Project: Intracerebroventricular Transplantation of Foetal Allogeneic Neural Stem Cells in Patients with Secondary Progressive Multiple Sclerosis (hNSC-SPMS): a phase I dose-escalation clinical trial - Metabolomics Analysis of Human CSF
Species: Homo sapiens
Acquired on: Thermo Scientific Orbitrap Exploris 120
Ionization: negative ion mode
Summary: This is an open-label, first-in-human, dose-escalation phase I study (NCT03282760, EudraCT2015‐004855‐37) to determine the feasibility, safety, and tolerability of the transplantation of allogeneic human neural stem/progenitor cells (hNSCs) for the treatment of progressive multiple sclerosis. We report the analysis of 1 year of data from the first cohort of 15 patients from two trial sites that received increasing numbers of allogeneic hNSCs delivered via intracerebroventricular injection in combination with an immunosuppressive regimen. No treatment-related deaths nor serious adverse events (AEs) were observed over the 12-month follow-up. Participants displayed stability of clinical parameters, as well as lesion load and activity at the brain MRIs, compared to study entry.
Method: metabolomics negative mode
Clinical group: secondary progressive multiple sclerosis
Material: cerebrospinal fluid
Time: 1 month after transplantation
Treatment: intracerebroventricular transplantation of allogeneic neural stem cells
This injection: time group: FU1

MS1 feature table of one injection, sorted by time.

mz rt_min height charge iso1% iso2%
726.932 0.80 3.3e5 - - -
700.926 0.80 3.2e5 - - -
679.920 0.80 3.0e5 - - -
916.848 0.80 2.3e5 - - -
494.949 0.80 2.1e5 - - -
640.936 0.80 2.1e5 - - -
577.921 0.80 2.0e5 - - -
487.931 0.80 1.9e5 - - -
900.873 0.80 1.7e5 - - -
676.906 0.80 1.4e5 - - -
508.965 0.80 7.1e5 - - -
693.918 0.80 1.8e5 - - -
765.889 0.80 1.7e5 - - -
589.902 0.80 1.3e5 - - -
156.991 0.81 5.8e5 - - -
560.909 0.81 2.2e5 - - -
630.903 0.81 1.8e5 - - -
521.924 0.81 1.4e5 - - -
678.882 0.81 1.4e5 - - -
752.841 0.81 1.9e5 - - -
608.900 0.81 1.4e5 - - -
548.900 0.81 1.3e5 - - -
196.983 0.81 1.3e5 - - -
452.938 0.81 9.0e4 - - -
434.949 0.82 1.3e6 - - -
232.966 0.82 9.5e5 - - -
262.955 0.82 7.2e5 - - -
540.913 0.82 6.2e5 1 17 -
215.033 0.82 5.4e5 - - -
354.961 0.82 5.1e5 - - -
344.958 0.82 5.0e5 - - -
384.951 0.82 3.7e5 - - -
502.936 0.82 3.7e5 - - -
646.877 0.82 3.3e5 - - -
580.905 0.82 3.2e5 - - -
94.981 0.82 3.1e5 - - -
532.926 0.82 3.0e5 - - -
686.870 0.82 2.9e5 - - -
490.915 0.82 2.9e5 - - -
604.867 0.82 2.7e5 - - -
572.918 0.82 2.3e5 - - -
638.890 0.82 1.8e5 - - -
596.879 0.82 1.6e5 - - -
710.831 0.82 1.6e5 - - -
662.852 0.82 1.5e5 - - -
744.854 0.82 1.3e5 - - -
412.946 0.82 1.3e5 - - -
112.988 0.82 1.3e5 - - -
792.833 0.82 1.3e5 - - -
114.980 0.82 1.2e5 - - -
686.812 0.82 1.1e5 - - -
519.907 0.82 9.7e4 - - -
111.009 0.82 7.2e4 - - -
572.861 0.82 6.5e4 - - -
392.938 0.82 9.2e5 - - -
474.941 0.82 7.9e5 - - -
272.958 0.82 5.1e5 - - -
564.874 0.82 4.0e5 - - -
498.902 0.82 3.5e5 - - -
588.835 0.82 3.4e5 - - -
420.933 0.82 3.1e5 - - -
450.923 0.82 3.0e5 - - -
188.939 0.82 3.0e5 - - -
670.839 0.82 2.8e5 - - -
408.912 0.82 2.3e5 - - -
460.926 0.82 2.2e5 - - -
217.030 0.82 2.0e5 - - -
304.940 0.82 1.8e5 - - -
526.897 0.82 1.7e5 - - -
556.887 0.82 1.7e5 - - -
514.876 0.82 1.7e5 - - -
580.848 0.82 1.5e5 - - -
776.803 0.82 1.4e5 - - -
694.800 0.82 1.4e5 - - -
145.098 0.82 1.4e5 - - -
248.939 0.82 1.3e5 - - -
484.886 0.82 1.1e5 - - -
145.062 0.82 1.1e5 - - -
330.943 0.82 1.1e5 - - -
792.776 0.82 1.0e5 - - -
436.907 0.82 1.0e5 - - -
702.844 0.82 9.9e4 - - -
100.934 0.82 9.9e4 - - -
370.935 0.82 8.7e4 - - -
726.804 0.82 7.8e4 - - -
426.935 0.82 7.6e4 - - -
492.907 0.82 7.4e4 - - -
516.868 0.82 6.8e4 - - -
310.935 0.83 1.2e6 - - -
458.910 0.83 6.6e5 1 11 -
416.899 0.83 4.9e5 - - -
220.945 0.83 4.7e5 - - -
244.963 0.83 4.3e5 - - -
482.871 0.83 4.2e5 - - -
302.948 0.83 3.6e5 - - -
173.104 0.83 3.4e5 - - -
368.919 0.83 3.2e5 - - -
612.797 0.83 2.9e5 - - -
338.930 0.83 2.9e5 - - -
522.863 0.83 2.8e5 - - -
474.884 0.83 2.0e5 - - -
378.922 0.83 1.9e5 - - -
628.828 0.83 1.7e5 - - -
498.845 0.83 1.7e5 - - -
256.927 0.83 1.7e5 - - -
326.966 0.83 1.6e5 - - -
444.894 0.83 1.5e5 - - -
432.873 0.83 1.5e5 - - -
734.792 0.83 1.5e5 - - -
718.761 0.83 1.4e5 - - -
546.825 0.83 1.4e5 - - -
604.809 0.83 1.4e5 - - -
410.904 0.83 1.4e5 - - -
368.894 0.83 1.2e5 - - -
620.841 0.83 1.2e5 - - -
824.725 0.83 1.0e5 - - -
800.764 0.83 9.1e4 - - -
734.734 0.83 8.9e4 - - -
416.842 0.83 8.4e4 - - -
176.984 0.83 8.1e4 - - -
644.802 0.83 7.6e4 - - -
840.756 0.83 7.6e4 - - -
840.699 0.83 7.5e4 - - -
550.859 0.83 7.3e4 - - -
376.907 0.83 7.8e5 - - -
100.986 0.83 6.5e5 - - -
334.896 0.83 4.2e5 - - -
400.868 0.83 3.7e5 - - -
268.924 0.83 3.0e5 - - -
326.909 0.83 2.7e5 - - -
294.904 0.83 2.1e5 - - -
440.860 0.83 2.0e5 - - -
392.881 0.83 1.8e5 - - -
506.832 0.83 1.7e5 - - -
206.950 0.83 1.6e5 - - -
296.919 0.83 1.5e5 - - -
344.932 0.83 1.4e5 - - -
628.771 0.83 1.2e5 - - -
538.837 0.83 9.7e4 - - -
138.999 0.83 9.3e4 - - -
362.891 0.83 8.9e4 - - -
367.882 0.83 8.9e4 - - -
758.754 0.83 8.4e4 - - -
180.952 0.83 7.4e4 - - -
354.904 0.83 6.7e4 - - -
562.798 0.83 6.4e4 - - -
228.932 0.83 9.5e5 - - -
244.906 0.83 1.9e5 - - -
140.978 0.83 1.4e5 - - -
144.975 0.83 1.1e5 - - -
350.870 0.83 1.0e5 - - -
264.926 0.83 9.1e4 - - -
408.855 0.83 8.7e4 - - -
312.914 0.83 8.7e4 - - -
198.963 0.83 7.3e4 - - -
162.960 0.84 1.2e6 - - -
222.937 0.84 3.8e5 - - -
190.955 0.84 3.6e5 - - -
286.916 0.84 3.3e5 - - -
262.929 0.84 2.4e5 - - -
178.934 0.84 1.4e5 - - -
652.789 0.84 1.1e5 - - -
246.898 0.84 9.8e4 - - -
182.923 0.84 8.3e4 - - -
306.937 0.84 6.4e4 - - -
328.901 0.84 1.7e5 - - -
434.865 0.84 1.0e5 - - -
166.957 0.84 7.8e4 - - -
180.926 0.85 2.4e5 - - -
122.968 0.85 2.3e5 - - -
74.962 0.85 1.7e5 - - -
76.959 0.85 6.5e4 - - -
224.934 0.85 1.1e5 - - -
220.919 0.85 9.1e4 - - -
184.968 0.85 6.9e4 - - -
85.029 0.85 6.8e4 - - -
156.965 0.86 8.1e4 - - -
151.026 0.88 2.2e5 - - -
262.070 0.88 8.2e4 - - -
202.049 0.88 6.2e4 - - -
180.067 0.89 6.3e5 1 9 -
135.031 0.89 6.6e4 - - -
243.062 0.89 7.0e5 1 9 -
279.039 0.89 2.2e5 - - -
131.071 0.89 1.2e5 - - -
281.036 0.89 7.0e4 - - -
212.090 0.90 2.7e5 1 8 -
96.970 0.90 1.6e5 - - -
170.080 0.90 1.4e5 - - -
188.046 0.90 6.9e4 - - -
135.895 0.90 6.5e4 - - -
91.022 0.90 1.9e5 - - -
96.960 0.92 1.5e5 - - -
195.906 0.92 7.0e4 - - -
136.892 0.93 1.9e5 - - -
203.023 0.94 9.5e4 - - -
194.906 0.94 4.5e5 - - -
192.965 0.95 6.4e4 - - -
136.892 0.96 1.7e5 - - -
96.960 0.96 1.7e5 - - -
134.895 0.97 5.2e5 - - -
193.963 1.00 1.1e5 - - -
129.056 1.06 2.8e5 1 8 -
157.087 1.06 8.3e4 - - -
93.021 1.06 1.1e5 - - -
86.025 1.07 1.0e5 - - -
94.925 1.07 7.8e4 - - -
92.928 1.09 1.3e5 - - -
109.041 1.10 7.8e4 - - -
194.906 1.12 1.3e5 - - -
96.960 1.19 1.8e5 - - -
164.072 1.19 6.1e5 1 10 -
172.994 1.19 8.6e4 - - -
116.973 1.21 1.7e5 - - -
94.981 1.21 1.2e5 - - -
172.994 1.21 1.1e5 - - -
172.994 1.24 1.5e5 - - -
117.004 1.27 6.5e4 - - -
160.016 1.27 6.6e4 - - -
176.981 1.28 1.1e5 - - -
126.905 1.28 8.9e4 - - -
159.015 1.29 4.3e5 - - -
172.994 1.29 1.9e5 - - -
236.992 1.29 2.6e5 - - -
91.022 1.29 1.3e5 - - -
98.025 1.30 2.1e5 - - -
117.019 1.30 6.3e4 - - -
103.040 1.30 2.2e5 - - -
163.840 1.30 7.1e4 - - -
165.837 1.31 7.1e4 - - -
161.013 1.31 6.7e4 - - -
203.030 1.32 1.5e5 - - -
98.025 1.33 2.1e5 - - -
117.929 1.33 2.0e5 - - -
91.022 1.33 1.3e5 - - -
115.051 1.33 1.1e5 - - -
172.994 1.34 2.0e5 - - -
287.011 1.36 8.5e4 - - -
124.040 1.36 6.8e4 - - -
68.014 1.36 1.6e5 - - -
301.027 1.36 1.5e5 1 28 -
93.021 1.36 1.2e5 - - -
335.975 1.36 8.7e4 - - -
184.010 1.36 7.0e4 - - -
343.037 1.37 1.1e5 - - -
109.041 1.37 7.2e4 - - -
204.026 1.37 6.8e4 - - -
91.022 1.37 1.0e5 - - -
203.023 1.38 9.9e5 - - -
189.007 1.38 2.4e5 - - -
172.994 1.38 2.0e5 - - -
144.999 1.38 7.8e4 - - -
312.823 1.38 7.1e4 - - -
334.977 1.38 6.7e4 - - -
172.994 1.40 2.1e5 - - -
98.025 1.40 1.9e5 - - -
91.022 1.40 1.2e5 - - -
115.051 1.40 1.1e5 - - -
72.009 1.40 6.8e4 - - -
85.004 1.40 6.4e4 - - -
222.977 1.42 9.0e4 1 13 -
172.994 1.43 1.9e5 - - -
96.960 1.43 1.8e5 - - -
91.022 1.43 1.3e5 - - -
117.929 1.43 1.9e5 - - -
86.025 1.43 1.1e5 - - -
98.025 1.44 2.1e5 - - -
98.025 1.50 1.8e5 - - -
109.041 1.53 6.8e4 - - -
98.025 1.53 1.9e5 - - -
93.021 1.53 1.1e5 - - -
189.007 1.55 2.0e5 - - -
97.041 1.55 7.6e4 - - -
174.992 1.56 1.9e5 - - -
91.022 1.57 1.2e5 - - -
99.020 1.57 6.5e4 - - -
271.940 1.57 6.5e4 - - -
168.836 1.60 7.2e4 - - -
98.025 1.62 2.0e5 - - -
91.022 1.62 1.0e5 - - -
170.833 1.63 1.0e5 - - -
116.973 1.64 1.3e5 - - -
98.025 1.64 2.0e5 - - -
202.987 1.65 4.3e5 - - -
91.022 1.67 1.2e5 - - -
124.040 1.67 6.5e4 - - -
115.051 1.67 1.1e5 - - -
97.041 1.68 7.6e4 - - -
146.035 1.69 6.5e4 - - -
91.022 1.70 1.1e5 - - -
269.013 1.73 2.5e5 1 10 15
172.994 1.73 2.1e5 - - -
283.029 1.74 4.7e5 1 10 16
83.025 1.74 4.6e5 - - -
95.025 1.74 6.2e4 - - -
202.987 1.74 6.0e5 - - -
202.029 1.74 3.5e5 - - -
98.025 1.74 1.7e5 - - -
199.007 1.74 8.8e4 - - -
189.007 1.74 2.4e5 - - -
134.047 1.74 2.1e5 - - -
172.994 1.75 2.4e5 1 14 -
299.006 1.75 1.5e5 1 13 -
359.015 1.75 1.3e5 - - -
316.979 1.75 1.0e5 - - -
158.939 1.75 9.2e4 - - -
202.987 1.75 6.9e5 - - -
241.083 1.75 1.3e5 - - -
247.119 1.75 1.1e5 - - -
277.060 1.75 9.6e4 - - -
284.991 1.75 7.8e4 - - -
109.041 1.75 7.6e4 - - -
163.025 1.75 6.3e4 - - -
252.122 1.76 1.6e5 - - -
312.130 1.76 1.2e5 - - -
238.106 1.76 9.4e4 - - -
254.997 1.76 7.2e4 - - -
303.961 1.76 6.5e4 - - -
188.972 1.76 1.2e5 - - -
165.019 1.76 7.6e4 - - -
344.999 1.76 6.3e4 - - -
221.958 1.77 2.7e5 - - -
151.043 1.77 1.6e5 - - -
236.977 1.77 1.5e5 1 22 -
317.977 1.77 1.4e5 - - -
236.971 1.77 7.6e5 1 6 16
177.968 1.77 3.2e5 - - -
85.030 1.77 2.3e5 - - -
126.905 1.77 1.8e5 - - -
220.960 1.77 1.8e5 - - -
106.041 1.77 1.0e5 - - -
177.041 1.78 8.5e4 - - -
261.134 1.78 2.8e5 - - -
224.062 1.78 2.8e5 - - -
163.840 1.78 1.2e5 - - -
185.028 1.78 8.1e4 - - -
240.969 1.78 6.5e4 - - -
157.087 1.78 4.6e5 1 10 -
212.048 1.78 3.2e5 - - -
174.955 1.78 1.3e5 - - -
165.837 1.78 1.2e5 - - -
214.045 1.78 1.2e5 - - -
151.040 1.78 9.8e4 - - -
180.055 1.78 8.4e4 - - -
271.082 1.78 6.5e4 - - -
207.012 1.79 1.8e5 - - -
171.048 1.79 9.1e4 - - -
360.239 1.79 7.8e4 - - -
222.956 1.79 6.7e4 - - -
227.041 1.79 3.1e5 - - -
149.010 1.79 2.8e5 - - -
178.067 1.79 2.7e5 - - -
168.020 1.79 1.7e5 - - -
169.017 1.79 1.4e5 - - -
213.026 1.79 1.3e5 - - -
191.056 1.79 7.4e4 - - -
168.989 1.80 8.1e5 - - -
212.979 1.80 4.0e5 - - -
159.103 1.80 2.9e5 - - -
215.129 1.80 2.6e5 - - -
169.087 1.80 1.3e5 - - -
183.005 1.80 1.1e5 - - -
221.082 1.80 1.2e6 - - -
183.103 1.80 3.8e5 1 10 -
185.075 1.80 3.0e5 - - -
165.056 1.80 1.4e5 - - -
287.150 1.80 9.8e4 - - -
275.150 1.80 6.4e4 - - -
214.145 1.81 5.1e5 - - -
192.083 1.81 2.4e5 - - -
162.020 1.81 2.1e5 - - -
213.113 1.81 8.2e4 - - -
205.072 1.81 1.6e5 - - -
417.213 1.81 1.6e5 - - -
239.129 1.81 1.2e5 - - -
211.098 1.81 9.7e4 - - -
257.139 1.81 8.6e4 - - -
199.090 1.81 8.4e4 - - -
301.166 1.82 3.3e5 - - -
245.139 1.82 2.6e5 - - -
269.140 1.82 9.4e4 - - -
253.145 1.82 8.7e5 1 15 -
148.040 1.82 7.2e5 - - -
229.145 1.82 5.6e5 1 14 -
278.995 1.82 4.4e5 - - -
173.118 1.82 3.5e5 - - -
149.061 1.82 3.5e5 - - -
226.007 1.82 2.5e5 - - -
209.082 1.82 1.6e5 - - -
359.171 1.82 1.6e5 - - -
289.166 1.82 1.3e5 - - -
247.072 1.82 1.0e5 - - -
193.087 1.82 7.9e4 - - -
299.186 1.82 6.8e4 - - -
122.025 1.82 6.8e4 - - -
193.090 1.82 6.2e4 - - -
431.229 1.83 7.6e5 - - -
497.167 1.83 4.2e5 - - -
249.078 1.83 4.1e5 - - -
117.929 1.83 3.1e5 1 8 -
